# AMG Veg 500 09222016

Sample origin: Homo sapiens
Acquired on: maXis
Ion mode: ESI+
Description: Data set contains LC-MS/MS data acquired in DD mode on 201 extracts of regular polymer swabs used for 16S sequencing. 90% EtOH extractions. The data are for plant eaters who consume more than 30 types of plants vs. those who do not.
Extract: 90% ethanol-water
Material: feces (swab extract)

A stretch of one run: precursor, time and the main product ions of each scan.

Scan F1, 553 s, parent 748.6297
m/z 117.087 25 / 199.169 70 / 227.201 999 / 228.204 141 / 255.233 546 / 256.234 106 / 283.264 759 / 284.267 124 / 285.269 40 / 309.277 74 / 310.286 32 / 311.293 39 / 746.608 34 / 748.633 780.

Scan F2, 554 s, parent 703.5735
m/z 199.170 86 / 227.201 999 / 228.205 138 / 255.232 523 / 256.236 107 / 283.264 933 / 284.268 172 / 311.296 56.

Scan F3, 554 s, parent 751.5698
m/z 81.068 5 / 133.082 6 / 189.097 7 / 199.171 6 / 227.201 115 / 228.202 35 / 255.232 54 / 256.236 18 / 283.264 73 / 284.269 26 / 310.279 9 / 311.291 11 / 469.314 8 / 748.544 10 / 748.635 145 / 749.509 8 / 749.633 62 / 751.571 999.

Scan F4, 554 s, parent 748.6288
m/z 95.083 25 / 171.138 20 / 199.171 57 / 227.201 999 / 228.204 148 / 255.231 526 / 256.235 146 / 283.265 841 / 284.265 139 / 285.269 25 / 309.279 253 / 310.283 68 / 311.296 76 / 552.395 22 / 746.498 22 / 746.616 111 / 748.631 560.

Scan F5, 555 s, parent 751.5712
m/z 199.169 7 / 227.201 42 / 228.205 22 / 255.231 24 / 256.235 6 / 283.264 27 / 284.268 19 / 309.277 8 / 310.280 10 / 748.517 5 / 748.632 42 / 749.635 14 / 751.571 999.

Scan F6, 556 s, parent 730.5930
m/z 227.201 999 / 228.204 134 / 229.210 22 / 309.280 819 / 310.284 258 / 311.291 66 / 726.562 252 / 727.565 249 / 728.568 38.

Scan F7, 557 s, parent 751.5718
m/z 117.088 17 / 145.120 9 / 189.092 10 / 199.020 10 / 227.203 102 / 228.201 14 / 230.206 10 / 255.236 53 / 256.245 15 / 283.265 68 / 284.272 22 / 309.279 16 / 310.229 10 / 311.311 13 / 312.296 10 / 337.236 15 / 353.749 9 / 358.918 11 / 411.270 9 / 551.394 11 / 583.631 11 / 747.573 9 / 747.626 10 / 748.518 32 / 748.630 58 / 749.601 16 / 749.647 30 / 751.570 999.

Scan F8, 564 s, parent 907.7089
m/z 95.086 23 / 133.085 22 / 227.200 687 / 228.204 112 / 229.208 22 / 255.233 346 / 256.240 52 / 283.264 370 / 284.267 72 / 311.295 999 / 312.298 203 / 313.299 30.

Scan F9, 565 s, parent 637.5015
m/z 85.064 22 / 89.064 37 / 91.039 29 / 109.098 26 / 137.064 29 / 149.130 17 / 164.144 23 / 187.119 29 / 227.203 137 / 229.219 22 / 281.251 22 / 283.259 43 / 284.269 45 / 309.270 40 / 311.292 99 / 313.297 27 / 320.101 22 / 323.295 20 / 354.347 62 / 356.338 28 / 358.314 20 / 475.201 26 / 475.360 17 / 552.450 17 / 621.597 50 / 629.007 21 / 634.572 34 / 637.503 999.

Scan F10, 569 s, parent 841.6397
m/z 85.102 6 / 122.104 7 / 133.086 5 / 153.981 7 / 212.202 6 / 227.199 5 / 255.229 16 / 256.231 22 / 257.207 5 / 257.235 8 / 283.265 24 / 284.261 9 / 311.290 8 / 312.296 13 / 327.278 5 / 328.295 7 / 389.410 5 / 585.400 6 / 614.439 9 / 698.052 7 / 742.834 5 / 837.585 7 / 837.689 40 / 838.596 5 / 838.694 10 / 841.638 999.

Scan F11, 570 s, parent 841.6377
m/z 227.203 11 / 228.197 6 / 255.232 40 / 256.238 9 / 283.267 22 / 284.265 8 / 309.283 10 / 311.287 5 / 312.301 9 / 837.695 24 / 838.697 12 / 839.693 5 / 841.638 999.

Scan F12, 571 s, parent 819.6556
m/z 82.064 21 / 83.089 21 / 117.089 26 / 195.147 22 / 211.208 27 / 227.200 996 / 228.202 82 / 255.154 28 / 255.232 999 / 256.233 188 / 275.193 29 / 283.264 842 / 284.268 251 / 285.272 35 / 311.294 857 / 312.297 124 / 327.284 44 / 399.350 23 / 415.338 41 / 443.380 25 / 581.445 23.
